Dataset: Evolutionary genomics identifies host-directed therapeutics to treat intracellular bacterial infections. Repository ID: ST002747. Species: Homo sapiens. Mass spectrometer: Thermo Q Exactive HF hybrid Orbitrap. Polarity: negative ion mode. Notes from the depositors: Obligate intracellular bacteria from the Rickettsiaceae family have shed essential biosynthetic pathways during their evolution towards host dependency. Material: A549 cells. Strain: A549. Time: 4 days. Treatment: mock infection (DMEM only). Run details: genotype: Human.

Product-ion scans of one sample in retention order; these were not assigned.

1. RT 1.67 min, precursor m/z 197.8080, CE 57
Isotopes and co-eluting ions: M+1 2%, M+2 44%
STRONG, > 20 % | 160.8421	162.8391	197.8080

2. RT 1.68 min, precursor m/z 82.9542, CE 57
STRONG, > 20 % | 82.9542
WEAK, ≤ 20 % | 66.9592

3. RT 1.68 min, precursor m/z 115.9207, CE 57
STRONG, > 20 % | 99.9258	115.9207
WEAK, ≤ 20 % | 59.2095	101.8019	101.8362

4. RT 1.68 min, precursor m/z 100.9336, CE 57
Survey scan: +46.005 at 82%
STRONG, > 20 % | 58.4022	61.6212	77.7324	86.2687	100.9333

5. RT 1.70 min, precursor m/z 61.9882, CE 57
STRONG, > 20 % | 61.9882

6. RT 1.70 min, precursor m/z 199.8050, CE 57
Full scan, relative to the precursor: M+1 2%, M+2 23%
STRONG, > 20 % | 162.8391	164.8361	199.8051

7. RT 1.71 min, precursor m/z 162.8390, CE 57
STRONG, > 20 % | 61.9882	162.8390
WEAK, ≤ 20 % | 79.9685	92.9956	104.9017	118.9924	142.9927	145.8914

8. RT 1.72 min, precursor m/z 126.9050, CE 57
STRONG, > 20 % | 126.9049
WEAK, ≤ 20 % | 82.9464	117.9782

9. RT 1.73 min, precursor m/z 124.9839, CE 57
STRONG, > 20 % | 61.9882	96.9595
WEAK, ≤ 20 % | 63.5789	70.7013	103.4456	116.7693

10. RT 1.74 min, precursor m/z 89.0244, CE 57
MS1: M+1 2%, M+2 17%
STRONG, > 20 % | 89.0244

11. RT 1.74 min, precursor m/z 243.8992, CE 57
STRONG, > 20 % | 61.9883	243.8993
WEAK, ≤ 20 % | 103.9203	197.9066	215.9189

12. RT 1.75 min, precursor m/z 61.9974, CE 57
STRONG, > 20 % | 61.9882

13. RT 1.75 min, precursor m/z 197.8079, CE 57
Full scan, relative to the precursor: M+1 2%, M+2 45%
STRONG, > 20 % | 160.8421	162.8391	197.8079
WEAK, ≤ 20 % | 61.9882

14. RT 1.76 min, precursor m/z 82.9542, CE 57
STRONG, > 20 % | 82.9542
WEAK, ≤ 20 % | 54.9484	66.9592

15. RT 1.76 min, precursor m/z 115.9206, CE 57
STRONG, > 20 % | 99.9258	115.9206
WEAK, ≤ 20 % | 56.9837	104.0972

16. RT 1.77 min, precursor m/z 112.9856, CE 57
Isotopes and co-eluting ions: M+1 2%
STRONG, > 20 % | 68.9957
WEAK, ≤ 20 % | 112.9856

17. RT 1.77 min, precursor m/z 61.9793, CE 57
STRONG, > 20 % | 61.9882

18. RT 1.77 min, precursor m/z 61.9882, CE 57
STRONG, > 20 % | 61.9882

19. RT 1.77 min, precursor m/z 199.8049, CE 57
STRONG, > 20 % | 162.8391	164.8361	199.8050
WEAK, ≤ 20 % | 61.9882

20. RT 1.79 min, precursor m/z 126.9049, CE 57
STRONG, > 20 % | 126.9049
WEAK, ≤ 20 % | 65.2604

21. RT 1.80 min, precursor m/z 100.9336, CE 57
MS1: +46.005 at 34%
STRONG, > 20 % | 55.9945	57.8032	61.5859	79.7789	100.9336

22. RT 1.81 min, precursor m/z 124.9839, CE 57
STRONG, > 20 % | 61.9882
WEAK, ≤ 20 % | 51.1081	55.1505	71.2212	72.2041	83.9961	85.2438	93.5879	96.9600

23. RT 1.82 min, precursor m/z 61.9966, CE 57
STRONG, > 20 % | 61.9882

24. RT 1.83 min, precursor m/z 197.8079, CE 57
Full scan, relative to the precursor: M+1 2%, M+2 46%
STRONG, > 20 % | 160.8421	162.8391	197.8080
WEAK, ≤ 20 % | 61.9883

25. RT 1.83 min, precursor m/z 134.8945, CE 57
STRONG, > 20 % | 134.8947
WEAK, ≤ 20 % | 55.0435	99.9259	105.9315	110.9541

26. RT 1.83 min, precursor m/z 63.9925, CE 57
STRONG, > 20 % | 63.9925

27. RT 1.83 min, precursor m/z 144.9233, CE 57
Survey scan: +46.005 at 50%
STRONG, > 20 % | 101.0605	115.9206
WEAK, ≤ 20 % | 57.3364	62.5009

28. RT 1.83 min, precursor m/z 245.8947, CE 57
STRONG, > 20 % | 61.9882	245.8948
WEAK, ≤ 20 % | 91.9210	153.9084	199.9020

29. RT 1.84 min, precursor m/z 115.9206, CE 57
STRONG, > 20 % | 99.9258	115.9207
WEAK, ≤ 20 % | 95.1111

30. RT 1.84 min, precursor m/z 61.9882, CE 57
STRONG, > 20 % | 61.9882

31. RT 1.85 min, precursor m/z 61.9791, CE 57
STRONG, > 20 % | 61.9882

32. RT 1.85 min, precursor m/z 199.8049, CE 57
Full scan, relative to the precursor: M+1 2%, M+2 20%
STRONG, > 20 % | 162.8392	164.8361	199.8051
WEAK, ≤ 20 % | 61.9883	104.9197	164.8823

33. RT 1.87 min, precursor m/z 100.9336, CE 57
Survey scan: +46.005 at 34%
STRONG, > 20 % | 53.4118	58.3702	81.5168	100.9335

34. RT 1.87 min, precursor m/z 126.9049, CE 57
STRONG, > 20 % | 126.9049
WEAK, ≤ 20 % | 51.7403	97.2974

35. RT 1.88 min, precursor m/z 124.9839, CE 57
STRONG, > 20 % | 61.9882
WEAK, ≤ 20 % | 61.5749	77.6017	96.9602	104.4872	109.2277

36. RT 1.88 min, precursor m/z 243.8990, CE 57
STRONG, > 20 % | 61.9883	243.8994
WEAK, ≤ 20 % | 89.9256	103.9201	151.9138	197.9065	215.9205

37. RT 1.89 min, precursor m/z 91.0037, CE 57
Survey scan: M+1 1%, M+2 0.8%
STRONG, > 20 % | 66.5637

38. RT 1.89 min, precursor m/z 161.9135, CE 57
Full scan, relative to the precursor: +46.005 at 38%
STRONG, > 20 % | 115.9207
WEAK, ≤ 20 % | 61.9882	99.9258	115.9005	115.9450	161.9135

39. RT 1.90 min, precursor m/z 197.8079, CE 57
STRONG, > 20 % | 160.8421	162.8391	197.8080
WEAK, ≤ 20 % | 61.9882	103.9201

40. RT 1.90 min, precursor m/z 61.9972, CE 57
STRONG, > 20 % | 61.9882
